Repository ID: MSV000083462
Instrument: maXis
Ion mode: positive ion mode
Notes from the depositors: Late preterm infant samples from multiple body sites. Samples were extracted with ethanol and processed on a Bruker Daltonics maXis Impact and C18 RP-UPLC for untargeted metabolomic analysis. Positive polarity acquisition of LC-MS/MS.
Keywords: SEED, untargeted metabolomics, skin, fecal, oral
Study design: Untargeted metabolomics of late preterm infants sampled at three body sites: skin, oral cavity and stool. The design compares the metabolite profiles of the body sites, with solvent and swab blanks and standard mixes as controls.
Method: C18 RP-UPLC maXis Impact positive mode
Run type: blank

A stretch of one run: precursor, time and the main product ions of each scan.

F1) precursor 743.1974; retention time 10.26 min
peak_list = {87.0443: 48, 99.0797: 26, 108.0863: 29, 115.0766: 42, 117.0916: 71, 157.1032: 29, 157.1224: 37, 174.0726: 35, 175.0717: 32, 175.1333: 100, 203.0908: 60, 204.0928: 31, 215.1454: 43, 232.1124: 73, 233.1124: 35, 233.1759: 30, 261.1380: 39, 290.1506: 31, 380.2430: 30, 389.2480: 49, 409.2684: 48, 409.7705: 35, 438.2856: 49, 438.7859: 37, 447.2955: 53, 467.3061: 36, 496.3328: 31, 496.8258: 23, 505.3379: 46, 525.3534: 47, 554.3698: 25, 563.3754: 48, 583.3942: 24, 621.4214: 28, 679.4613: 28, 737.5046: 45}

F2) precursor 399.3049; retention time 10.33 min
peak_list = {105.0331: 6, 109.1006: 5, 116.9726: 5, 117.9593: 6, 132.9787: 7, 163.0764: 6, 166.9848: 11, 172.9631: 4, 190.9853: 5, 192.9814: 4, 204.9996: 5, 223.0082: 8, 241.0236: 6, 337.1073: 4, 396.4117: 5, 399.3091: 100}

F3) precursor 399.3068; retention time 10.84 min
peak_list = {95.0866: 8, 109.0996: 16, 118.9669: 7, 132.9784: 4, 133.9765: 10, 135.1192: 4, 135.9666: 4, 163.0778: 5, 166.9848: 9, 176.9858: 7, 190.9944: 7, 192.9783: 5, 208.9958: 4, 223.0089: 6, 239.0051: 4, 241.0227: 15, 243.0153: 4, 396.4539: 4, 397.2917: 9, 399.3078: 100}

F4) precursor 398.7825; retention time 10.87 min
peak_list = {81.0708: 43, 95.0851: 94, 109.1006: 73, 115.9647: 77, 116.9729: 68, 117.9589: 43, 118.9675: 47, 132.9797: 100, 133.9729: 70, 163.0762: 60, 166.9850: 78, 172.9744: 41, 174.9879: 53, 178.9797: 42, 184.9940: 44, 190.9878: 62, 204.9998: 84, 221.0011: 68, 223.0084: 92, 225.0070: 63, 227.0060: 40, 241.0205: 71}

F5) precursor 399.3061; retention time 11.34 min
peak_list = {81.0690: 4, 95.0852: 7, 109.1020: 7, 115.9649: 5, 116.9699: 7, 117.9591: 8, 132.9828: 4, 133.9718: 5, 147.1168: 4, 159.9697: 3, 160.9827: 4, 172.9757: 4, 190.9924: 4, 223.0117: 7, 239.0052: 3, 247.9333: 3, 324.6516: 4, 325.6526: 4, 352.6803: 19, 399.3073: 100}

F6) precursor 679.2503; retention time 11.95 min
peak_list = {243.0981: 3, 337.1042: 47, 338.1050: 9, 365.0674: 3, 365.1355: 100, 366.1394: 21, 367.1417: 4}

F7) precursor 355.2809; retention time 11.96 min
peak_list = {115.9639: 7, 355.2822: 100}
